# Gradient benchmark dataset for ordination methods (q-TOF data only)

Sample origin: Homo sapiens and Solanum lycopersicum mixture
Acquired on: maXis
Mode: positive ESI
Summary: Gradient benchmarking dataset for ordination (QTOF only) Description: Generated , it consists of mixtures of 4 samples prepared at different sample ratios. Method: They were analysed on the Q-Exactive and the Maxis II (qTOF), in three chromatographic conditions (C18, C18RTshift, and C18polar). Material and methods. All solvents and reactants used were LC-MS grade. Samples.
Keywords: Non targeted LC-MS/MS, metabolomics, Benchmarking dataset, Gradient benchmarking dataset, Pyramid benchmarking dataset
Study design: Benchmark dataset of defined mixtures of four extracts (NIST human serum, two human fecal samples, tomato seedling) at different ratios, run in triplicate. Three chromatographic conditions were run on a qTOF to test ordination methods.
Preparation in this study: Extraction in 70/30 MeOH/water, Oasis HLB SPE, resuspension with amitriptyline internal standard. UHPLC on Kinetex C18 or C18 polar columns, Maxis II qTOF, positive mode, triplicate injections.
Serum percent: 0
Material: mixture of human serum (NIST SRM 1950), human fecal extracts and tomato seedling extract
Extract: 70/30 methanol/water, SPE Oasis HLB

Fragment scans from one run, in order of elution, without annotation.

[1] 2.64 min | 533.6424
mz,intensity
375.198,7
302.985,7
221.138,21
199.093,7
196.088,8
188.101,10
177.111,63
174.072,10
166.090,12
144.076,16
133.085,100
124.082,11
102.066,13
89.059,27

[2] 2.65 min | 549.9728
mz,intensity
547.357,29
511.334,16
493.327,19
221.138,31
188.103,16
177.111,80
174.071,17
166.090,24
156.076,38
152.059,15
144.076,47
133.084,100
110.070,14
89.058,31

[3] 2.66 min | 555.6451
mz,intensity
277.094,19
251.081,15
240.112,13
233.071,13
221.139,27
210.117,13
196.086,15
188.102,30
177.112,75
166.090,41
160.046,13
144.076,56
133.085,100
89.058,22

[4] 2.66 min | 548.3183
mz,intensity
546.353,47
528.344,25
511.336,12
510.331,30
492.322,30
221.138,24
188.103,12
177.111,66
156.076,69
144.076,26
133.085,100
110.070,22
102.066,14
89.058,27

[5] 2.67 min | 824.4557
mz,intensity
824.467,100
822.463,2
821.971,4
821.455,4
265.163,2
221.137,5
210.114,3
188.101,2
177.111,9
166.092,3
146.093,2
144.075,5
133.085,15
89.058,4

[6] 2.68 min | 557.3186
mz,intensity
555.636,17
555.302,17
525.287,15
481.262,12
437.237,13
349.186,11
221.139,20
177.112,53
146.094,13
144.076,21
133.085,100
124.080,15
102.067,25
89.058,32

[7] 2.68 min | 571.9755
mz,intensity
571.983,100
570.313,25
569.977,25
569.316,3
232.130,2
221.138,6
210.116,2
188.102,6
177.111,15
166.089,7
144.076,8
133.084,17
102.067,3
89.058,4

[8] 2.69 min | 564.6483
mz,intensity
525.287,7
221.137,20
188.103,9
178.115,6
177.112,58
174.072,8
166.091,9
146.091,6
144.077,22
134.089,7
133.085,100
124.080,14
102.067,25
89.058,25

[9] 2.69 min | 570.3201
mz,intensity
570.313,40
481.260,11
437.238,12
393.209,10
221.139,16
188.102,15
177.112,60
166.090,17
146.092,11
144.076,28
133.085,100
124.079,21
102.066,20
89.059,28

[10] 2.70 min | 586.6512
mz,intensity
586.658,100
584.988,20
584.654,21
277.097,2
251.079,2
232.129,2
221.138,5
210.115,2
188.103,6
177.111,12
166.090,6
144.076,9
133.084,17
89.058,4

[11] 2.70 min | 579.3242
mz,intensity
481.263,7
221.138,22
196.085,8
188.103,14
178.114,7
177.111,61
174.073,8
166.091,11
144.076,23
134.089,9
133.085,100
124.080,10
102.066,16
89.058,28

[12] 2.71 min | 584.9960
mz,intensity
584.987,38
569.312,11
481.262,11
437.234,13
221.137,21
188.104,16
177.111,66
166.090,26
146.093,12
144.076,34
133.085,100
124.080,20
102.067,23
89.058,19

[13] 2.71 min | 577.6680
mz,intensity
221.139,13
188.102,6
177.111,51
175.096,6
166.089,6
146.093,6
144.076,6
134.089,6
133.084,100
131.068,6
124.080,12
102.066,27
89.059,30
87.042,6

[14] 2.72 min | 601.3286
mz,intensity
601.334,100
599.664,19
599.329,18
349.181,3
221.139,7
210.115,4
188.103,8
177.111,22
166.090,12
144.076,13
133.085,30
124.079,6
102.066,5
89.058,6

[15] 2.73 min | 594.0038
mz,intensity
221.138,14
188.102,8
178.115,7
177.111,54
175.095,8
166.090,10
146.094,6
144.077,10
134.088,9
133.085,100
124.080,15
102.066,20
89.058,28
87.041,8

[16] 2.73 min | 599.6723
mz,intensity
599.666,22
525.285,10
481.263,10
393.209,11
221.138,20
188.101,14
177.111,60
166.090,19
146.093,11
144.076,27
133.085,100
124.080,22
102.067,17
89.058,22

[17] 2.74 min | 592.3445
mz,intensity
283.176,5
221.139,14
177.112,53
175.096,7
166.088,6
146.091,7
134.088,5
133.085,100
131.069,8
124.079,9
117.091,6
102.067,14
89.059,32
87.043,8

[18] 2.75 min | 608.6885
mz,intensity
283.176,7
221.138,14
180.101,5
177.112,49
175.095,5
166.089,9
144.077,7
133.084,100
131.069,5
124.077,5
117.089,6
102.066,16
89.058,28
87.043,6

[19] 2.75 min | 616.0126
mz,intensity
616.010,100
614.339,21
614.005,22
437.236,13
221.138,22
188.102,19
177.111,67
166.090,22
146.093,12
144.076,28
133.084,90
124.080,12
102.067,18
89.058,22

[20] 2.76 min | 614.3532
mz,intensity
481.262,9
437.236,11
393.206,9
221.138,22
210.116,12
188.102,18
177.110,59
166.089,16
146.093,10
144.076,28
133.085,100
124.079,12
102.066,19
89.059,17

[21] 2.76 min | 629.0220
mz,intensity
481.264,12
393.210,12
232.129,11
221.138,29
210.116,16
188.102,26
177.112,72
166.089,31
144.077,36
133.084,100
131.068,10
124.078,10
102.067,13
89.058,24

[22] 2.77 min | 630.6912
mz,intensity
630.686,59
629.017,12
628.680,16
437.235,10
221.139,20
188.102,18
177.111,72
166.090,20
146.095,10
144.076,34
133.085,100
124.079,11
102.066,18
89.058,29

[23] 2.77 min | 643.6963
mz,intensity
643.689,18
613.343,13
602.022,16
232.133,13
221.141,28
210.116,19
188.103,28
177.111,68
177.057,12
166.089,38
144.077,60
133.085,100
124.079,14
89.057,24

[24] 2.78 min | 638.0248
mz,intensity
283.175,11
221.138,17
177.112,63
166.090,15
155.098,7
146.094,6
144.073,9
134.089,6
133.085,100
131.071,8
124.077,7
102.066,18
89.058,18
87.043,7

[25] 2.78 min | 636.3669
mz,intensity
393.207,9
283.177,9
221.139,17
178.115,14
177.112,67
144.075,9
133.085,100
131.067,9
124.078,10
117.091,11
113.057,9
102.066,11
89.059,37
87.041,10

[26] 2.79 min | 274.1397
mz,intensity
274.142,10
190.057,20
189.054,100
171.044,23
161.058,25
152.106,18
151.098,9
147.043,29
143.049,20
134.068,5
133.063,19
123.043,16
115.052,37
105.069,7

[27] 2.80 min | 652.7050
mz,intensity
283.176,8
265.165,8
221.139,25
201.050,7
188.102,12
178.118,12
177.111,57
174.071,7
166.091,7
134.087,8
133.085,100
124.078,9
102.064,8
89.058,25

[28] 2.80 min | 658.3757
mz,intensity
569.322,14
525.285,14
437.241,13
283.176,18
232.130,13
221.140,37
188.103,26
177.111,100
166.090,26
144.077,19
133.084,94
131.066,15
102.066,13
89.058,41

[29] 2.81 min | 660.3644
mz,intensity
658.703,9
613.346,10
481.260,10
331.168,12
283.172,11
221.136,26
199.092,10
188.104,11
177.112,96
144.078,13
133.084,100
131.071,11
102.067,16
89.058,21

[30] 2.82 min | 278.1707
mz,intensity
278.174,64
260.165,17
201.045,13
193.084,51
169.140,26
168.137,100
149.057,90
133.065,32
132.054,13
131.050,55
123.042,79
112.074,73
91.051,14
86.096,62

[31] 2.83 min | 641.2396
mz,intensity
602.026,12
486.156,15
352.090,10
351.083,63
326.111,29
325.106,100
323.091,11
307.100,39
297.109,11
293.081,35
270.116,13
265.086,16
201.057,12
133.086,13

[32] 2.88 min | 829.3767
mz,intensity
723.353,4
474.206,5
357.196,4
356.199,11
338.184,6
310.191,10
293.129,5
282.116,3
251.158,15
250.155,100
146.060,5

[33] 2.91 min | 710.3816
mz,intensity
710.392,100
708.382,19
707.460,6
586.307,24
585.305,60
585.242,4
525.283,5
524.278,5
483.122,5
460.219,14
459.205,6
298.077,4
293.128,14
120.083,4

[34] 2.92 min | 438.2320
mz,intensity
435.363,7
417.358,8
399.346,6
293.135,4
291.170,19
267.152,5
229.154,4
224.047,4
161.134,7
137.055,9
134.103,4
131.069,11
130.064,100
126.089,12

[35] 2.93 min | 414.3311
mz,intensity
414.336,100
398.343,2
281.078,2
273.222,2
255.211,2
253.193,1
209.077,2
177.124,2
161.129,2
151.113,2
147.118,2
145.097,2
123.116,2
97.064,2

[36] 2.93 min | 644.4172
mz,intensity
627.419,23
626.415,100
608.402,14
602.016,20
546.355,18
510.337,18
492.320,28
351.080,16
337.255,18
308.072,13
254.149,37
208.138,15
156.076,71
110.072,20

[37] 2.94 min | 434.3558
mz,intensity
434.359,7
417.354,5
416.349,24
415.341,44
414.335,100
399.345,4
398.341,7
273.220,11
255.209,9
162.135,3
161.131,13
144.044,5
112.074,21

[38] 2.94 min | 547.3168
mz,intensity
547.325,4
427.278,17
426.275,73
426.208,3
425.263,22
424.260,100
302.194,14
301.190,96
300.182,18
299.174,52
257.164,5
166.086,8
136.111,4
126.090,4

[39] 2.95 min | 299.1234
mz,intensity
286.041,11
248.085,8
245.092,12
220.088,14
146.068,7
145.063,24
144.061,9
134.063,8
133.062,71
131.050,8
121.063,8
108.052,10
107.048,100
105.069,10

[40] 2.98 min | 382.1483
mz,intensity
251.116,4
250.112,42
194.049,29
184.046,3
183.050,5
182.049,100
134.045,4

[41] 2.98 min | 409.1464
mz,intensity
377.125,23
334.085,44
294.089,27
288.042,19
260.047,21
248.047,29
238.063,55
232.051,21
220.052,84
208.061,92
208.035,26
206.037,100
170.060,46
165.010,25

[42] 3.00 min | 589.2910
mz,intensity
545.175,4
509.163,5
467.237,22
466.232,100
465.222,13
464.218,38
410.210,6
406.214,4
300.141,4
299.139,46
298.127,8
297.123,22

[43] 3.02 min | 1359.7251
mz,intensity
499.305,18
481.295,32
455.314,62
453.299,37
438.307,31
437.304,100
435.288,27
419.294,20
409.310,18
391.299,33
235.132,36
203.179,32
201.163,28
187.147,24

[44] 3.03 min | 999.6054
mz,intensity
481.295,45
455.312,47
453.299,32
437.305,100
435.288,36
419.292,31
409.309,26
391.297,45
235.132,54
203.178,32
201.163,54
191.178,28
187.147,53
175.147,25

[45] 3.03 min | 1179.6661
mz,intensity
499.303,23
481.292,54
471.310,24
456.320,21
455.318,100
453.299,62
438.308,28
437.304,98
435.288,30
419.296,33
409.309,32
391.299,48
201.163,30
187.147,35

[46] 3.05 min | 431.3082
mz,intensity
415.347,20
414.337,70
289.216,46
273.222,52
271.204,20
255.208,42
173.133,23
163.111,42
162.128,57
161.132,100
159.116,20
140.104,22
135.114,20
133.099,23

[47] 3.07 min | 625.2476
mz,intensity
623.032,33
622.029,100
558.016,5
541.008,4
540.006,16
477.989,6
475.992,4
393.971,3

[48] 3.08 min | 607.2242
mz,intensity
480.128,8
466.234,3
464.217,5
437.173,3
316.055,20
315.049,100
301.158,9
300.142,4
294.191,4
293.185,7
209.122,4
180.099,8
169.101,4
168.098,10

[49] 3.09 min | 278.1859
mz,intensity
278.189,21
233.133,56
218.109,66
205.100,54
204.092,35
203.085,31
192.090,26
191.085,100
179.085,34
178.077,29
155.085,29
117.068,41
105.068,36
91.052,22

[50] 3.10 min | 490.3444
mz,intensity
490.351,28
473.343,14
472.340,22
431.334,28
430.332,100
413.325,15
412.318,37
383.298,31
274.224,19
273.221,75
255.209,33
178.121,14
165.090,20
161.130,32

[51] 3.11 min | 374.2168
mz,intensity
331.952,7
261.119,4
251.151,14
250.145,100
249.139,64
247.934,4
236.128,7
235.123,55
222.106,4
221.106,36
220.099,16
219.089,4
206.088,6
109.104,6

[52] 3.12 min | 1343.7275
mz,intensity
501.318,19
483.305,28
465.295,24
456.319,22
455.318,85
439.318,29
438.309,31
437.305,100
419.299,36
391.303,27
235.132,32
203.177,26
201.166,19
187.143,18

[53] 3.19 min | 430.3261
mz,intensity
415.317,14
414.336,29
413.326,26
412.320,100
271.210,6
255.218,6
251.183,5
227.121,6
217.069,6
161.132,19
161.094,6
135.115,6
112.074,15
107.090,7

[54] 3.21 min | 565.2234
mz,intensity
563.352,9
402.166,12
292.070,11
291.066,49
266.091,23
265.086,100
263.071,23
247.075,30
237.090,13
235.073,6
219.081,7
171.042,6
147.042,10
121.064,12

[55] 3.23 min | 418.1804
mz,intensity
290.132,7
289.129,65
245.096,12
244.096,100
239.178,3
187.073,4
131.067,5
130.064,32

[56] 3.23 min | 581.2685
mz,intensity
581.276,100
579.405,8
579.360,16
578.400,6
541.322,7
540.272,10
539.263,10
537.278,5
521.261,5
480.250,8
479.250,6
270.136,6
256.214,8
149.095,7

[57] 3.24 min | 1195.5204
mz,intensity
608.345,16
607.346,23
446.293,29
445.294,100
445.245,13
427.280,9
331.225,10
325.111,14
295.101,24
177.055,7
163.061,17
155.069,38
145.048,8
133.047,11

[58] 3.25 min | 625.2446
mz,intensity
623.032,36
622.029,100
558.015,6
541.008,4
540.006,17
477.990,8
475.993,5
455.987,4
413.977,4
393.971,5
351.086,6
325.106,12
307.096,4

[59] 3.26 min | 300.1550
mz,intensity
215.069,30
198.061,5
197.060,32
187.075,25
173.060,5
170.068,16
169.064,100
151.098,7
149.063,5
142.071,13
141.068,89
138.089,9
131.048,14
103.052,5

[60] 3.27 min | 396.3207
mz,intensity
396.324,100
394.219,1
337.194,1
257.045,1
199.147,1
166.155,1
157.097,1
147.120,1
145.099,1
133.101,1
119.087,1
102.089,1
98.095,7
93.069,1

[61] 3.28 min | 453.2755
mz,intensity
453.282,100
434.156,6
417.149,4
416.154,5
393.260,8
375.247,6
352.255,8
351.252,14
269.190,4
209.076,3
199.149,4
161.126,5
145.102,4
95.085,3

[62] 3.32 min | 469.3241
mz,intensity
405.313,62
219.174,43
213.164,61
203.143,40
201.164,100
199.148,75
187.147,86
185.132,57
175.147,37
173.132,47
159.115,52
133.100,46
121.100,52
119.084,45

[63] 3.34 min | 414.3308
mz,intensity
412.321,18
397.334,18
396.327,70
272.209,13
271.205,62
254.199,14
253.195,100
175.112,11
171.114,12
159.116,21
157.102,22
147.116,20
133.100,16
121.100,13

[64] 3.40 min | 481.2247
mz,intensity
422.154,13
404.196,21
301.152,9
300.150,53
282.140,14
272.156,45
271.146,10
270.140,38
259.144,17
258.140,100
257.133,9
256.124,9
217.101,8
189.082,11

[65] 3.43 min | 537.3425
mz,intensity
535.367,8
529.337,11
528.343,19
511.337,16
510.329,25
493.331,12
492.324,22
297.124,7
227.145,11
157.076,8
156.077,100
144.104,16
121.059,7
110.069,25

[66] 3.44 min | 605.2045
mz,intensity
605.212,4
482.133,7
481.132,31
480.128,100
480.048,5
479.130,4
406.093,5
316.053,4
315.047,22
289.157,3
126.091,5

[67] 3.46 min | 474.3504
mz,intensity
474.356,24
456.341,13
415.339,26
414.336,86
396.325,18
385.309,29
274.225,36
273.220,100
256.213,8
255.209,34
161.132,30
149.095,17
135.116,7
131.083,9

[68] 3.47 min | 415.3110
mz,intensity
398.342,41
396.331,40
379.294,55
273.217,71
271.205,54
269.191,45
255.210,39
253.195,100
251.180,69
161.132,79
159.114,66
147.118,51
145.099,44
109.101,35

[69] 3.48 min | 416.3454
mz,intensity
399.344,29
398.342,90
274.224,17
273.221,95
256.213,16
255.211,79
173.132,7
162.135,15
161.132,100
159.116,13
147.117,17
145.099,10
126.127,12
114.090,9

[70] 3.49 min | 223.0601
mz,intensity
214.989,13
211.014,8
210.012,16
209.012,100
208.032,16
207.032,77
198.987,9
192.994,6
191.998,16
191.000,55
169.031,21
164.987,7
151.026,7
114.947,5

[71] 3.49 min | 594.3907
mz,intensity
594.400,47
307.160,12
306.155,100
305.144,6
304.139,40
288.144,9
147.116,7
144.101,22
135.115,7
121.101,10
107.084,16
95.084,6
93.069,8
84.077,9

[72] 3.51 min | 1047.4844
mz,intensity
592.365,6
591.352,24
573.337,6
430.306,20
429.299,100
412.289,6
411.291,16
325.112,7
315.234,18
297.221,5
295.104,6
163.057,13
155.070,6
145.049,6

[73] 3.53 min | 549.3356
mz,intensity
547.360,14
547.316,9
425.264,44
424.259,100
405.317,7
303.163,8
301.188,19
300.183,69
299.176,25
285.156,11
257.164,25
203.143,10
187.121,9
180.105,6

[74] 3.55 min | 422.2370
mz,intensity
295.142,4
293.187,4
286.029,6
180.101,32
168.101,34
150.092,4
131.067,10
130.064,100
108.080,6

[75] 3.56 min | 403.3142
mz,intensity
401.361,100
400.358,73
385.312,100
253.192,35
239.179,30
227.180,48
213.164,55
199.148,40
173.133,28
159.117,54
157.101,32
147.116,28
145.100,61
133.101,35

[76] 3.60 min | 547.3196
mz,intensity
547.327,17
424.247,3
423.247,29
422.244,100
362.223,4
256.153,9
255.148,50

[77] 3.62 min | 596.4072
mz,intensity
596.414,50
307.157,15
306.155,100
304.139,33
163.142,7
149.131,7
147.117,7
145.104,9
144.102,19
137.130,8
121.100,10
95.087,6
84.081,10
84.067,6

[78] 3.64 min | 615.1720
mz,intensity
615.178,100
556.166,17
493.126,3
337.155,2
329.066,2
285.012,3
251.104,2
243.148,2
197.080,2
189.092,2
183.061,2
181.081,3
180.100,28
167.080,2

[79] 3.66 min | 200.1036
mz,intensity
200.107,38
198.091,5
185.083,9
184.078,6
182.091,3
165.073,4
143.078,3
110.053,4
109.051,100
108.044,19
107.070,8
106.065,17
81.056,4
80.048,6

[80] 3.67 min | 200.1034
mz,intensity
200.106,27
198.091,5
185.080,9
183.086,3
167.071,4
165.067,3
110.054,5
109.052,100
108.043,11
107.072,12
106.064,22

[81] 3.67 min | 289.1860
mz,intensity
259.177,15
259.140,27
258.173,89
257.163,43
244.152,24
243.149,100
242.141,14
231.152,19
229.133,21
228.127,71
215.154,15
214.107,20
213.103,61
199.086,19

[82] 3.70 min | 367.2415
mz,intensity
367.241,14
351.091,13
350.095,100
335.121,17
334.117,52
316.106,88
308.083,35
288.113,50
260.121,26
216.066,15
215.062,79
205.082,69
199.112,58
171.092,22

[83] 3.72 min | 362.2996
mz,intensity
362.304,68
353.959,6
339.220,13
321.210,8
271.248,16
271.212,7
270.244,100
188.067,9
183.066,6
147.116,6
121.097,8
119.084,15
92.058,6
91.052,38

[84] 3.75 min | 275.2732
mz,intensity
257.267,29
256.263,100
231.254,5
230.251,13
228.225,8
212.238,16
162.068,5
145.060,6
137.057,12
117.072,6
107.092,8
106.084,31
102.089,22
88.074,15

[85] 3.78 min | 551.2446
mz,intensity
549.377,15
325.234,16
234.191,20
233.189,100
215.179,71
205.192,21
173.131,22
149.132,17
135.114,17
133.103,9
127.036,15
123.115,18
121.097,18
107.086,10

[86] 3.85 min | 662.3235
mz,intensity
409.158,11
342.188,25
341.185,100
339.207,5
324.187,5
312.163,9
274.273,5
220.121,12
219.113,4
203.118,25
202.107,4
135.080,4
122.068,6
121.063,55

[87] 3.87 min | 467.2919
mz,intensity
467.297,100
407.278,9
389.267,19
366.268,7
365.266,24
323.243,3
295.152,5
273.221,4
255.212,3
191.108,7
157.095,4
135.118,4
119.084,4
107.083,4

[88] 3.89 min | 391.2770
mz,intensity
355.265,25
337.251,20
327.269,50
309.262,21
216.180,24
215.180,100
213.165,20
201.164,29
199.146,22
187.145,18
161.132,19
147.117,23
145.100,20
121.098,27

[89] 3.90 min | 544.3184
mz,intensity
491.296,35
490.296,100
338.257,15
337.252,85
319.242,33
295.242,20
236.095,49
227.183,16
227.144,33
218.080,18
213.163,24
199.150,27
192.065,15
185.131,19

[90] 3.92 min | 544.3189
mz,intensity
491.297,37
490.295,100
338.254,26
337.251,85
319.244,52
236.092,61
227.180,24
227.143,40
218.083,30
213.162,24
199.146,27
185.133,24
162.111,80
159.116,22

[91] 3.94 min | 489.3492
mz,intensity
425.342,16
408.332,21
407.331,41
219.173,51
205.159,100
203.176,23
201.163,59
189.163,68
187.147,37
177.161,21
175.150,19
163.111,16
147.116,18
121.099,18
